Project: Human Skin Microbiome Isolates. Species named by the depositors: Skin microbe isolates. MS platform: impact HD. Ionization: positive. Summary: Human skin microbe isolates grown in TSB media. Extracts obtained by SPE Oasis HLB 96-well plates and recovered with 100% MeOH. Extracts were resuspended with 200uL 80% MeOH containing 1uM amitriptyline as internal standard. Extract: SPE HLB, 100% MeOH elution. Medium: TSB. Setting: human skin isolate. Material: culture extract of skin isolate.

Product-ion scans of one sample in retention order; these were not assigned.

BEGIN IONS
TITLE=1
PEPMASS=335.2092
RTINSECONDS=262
86.0643 29
106.0369 28
130.9762 44
145.0768 40
146.0769 30
148.9896 36
167.0086 30
174.1073 236
220.1150 212
221.1189 35
317.1986 76
333.1596 85
333.1942 162
335.2090 999
END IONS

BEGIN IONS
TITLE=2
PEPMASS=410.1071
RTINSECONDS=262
70.0302 32
120.0533 40
197.1090 40
269.1235 32
336.1028 53
347.0917 33
364.0986 455
365.1011 166
374.0845 999
375.0877 289
376.0891 41
392.0941 313
393.1020 103
410.1034 111
END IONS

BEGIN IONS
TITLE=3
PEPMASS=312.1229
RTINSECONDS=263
140.0246 39
167.0383 588
168.0415 71
181.0566 32
185.0509 999
186.0541 116
194.0517 34
195.0355 109
213.0476 267
214.0496 26
248.1035 178
249.1049 27
266.1148 521
267.1177 91
END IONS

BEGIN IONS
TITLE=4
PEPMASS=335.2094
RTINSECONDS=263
91.0250 42
123.0159 53
130.9765 96
136.0499 54
150.9813 62
174.1075 287
175.1089 53
187.0668 47
220.1172 212
221.1185 79
317.2005 59
318.2003 52
333.1940 178
335.2097 999
END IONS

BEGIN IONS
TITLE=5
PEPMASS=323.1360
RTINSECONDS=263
98.9524 25
135.0567 35
148.9888 57
149.1095 23
187.0097 33
205.0190 38
211.1209 39
235.1105 31
251.1097 269
305.2020 32
321.1911 57
321.2267 23
323.1360 999
END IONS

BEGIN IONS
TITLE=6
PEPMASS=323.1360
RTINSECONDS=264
98.9544 41
120.0532 29
124.9964 31
130.9743 71
136.9076 34
167.0063 37
205.0197 39
246.9663 32
251.1104 275
252.1129 27
321.1954 46
323.1350 999
END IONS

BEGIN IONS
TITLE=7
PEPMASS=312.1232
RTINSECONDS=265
140.0240 35
167.0381 600
168.0417 86
181.0554 42
185.0505 999
186.0537 122
195.0367 91
213.0477 271
214.0515 39
248.1028 155
249.1051 33
266.1144 559
267.1174 99
295.0485 53
END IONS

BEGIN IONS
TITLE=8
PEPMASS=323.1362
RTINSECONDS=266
70.0290 27
130.9754 41
145.0818 18
146.9723 19
148.9877 19
187.0084 30
205.0216 24
223.0301 29
233.0216 31
246.9666 26
251.1096 383
252.1145 50
321.1888 19
323.1357 999
END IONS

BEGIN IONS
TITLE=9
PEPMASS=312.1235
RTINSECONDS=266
130.9754 59
167.0382 634
168.0431 65
185.0511 999
186.0533 116
194.0534 49
195.0362 60
213.0483 387
248.1044 147
266.1146 368
267.1173 75
295.0440 148
298.0359 50
310.1239 50
END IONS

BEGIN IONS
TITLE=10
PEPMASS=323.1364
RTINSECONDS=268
120.0541 43
130.9745 150
148.9880 66
165.0716 64
187.0099 56
205.0186 67
223.0356 48
233.0178 67
251.1093 587
252.1110 79
323.1355 999
END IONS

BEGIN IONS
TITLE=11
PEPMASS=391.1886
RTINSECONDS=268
154.9929 71
211.0611 313
212.0660 46
227.0582 75
318.1172 67
335.1236 197
336.1249 66
359.1590 390
360.1656 111
374.1829 765
375.1862 204
376.1799 58
389.2154 89
391.1880 999
END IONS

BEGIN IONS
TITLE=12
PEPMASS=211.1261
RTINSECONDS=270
70.0316 288
72.0093 150
86.0646 194
98.0299 832
111.9990 124
114.0635 456
127.0600 179
138.1032 714
153.0429 166
154.0503 883
155.1304 187
166.0999 88
183.1285 380
211.1256 999
END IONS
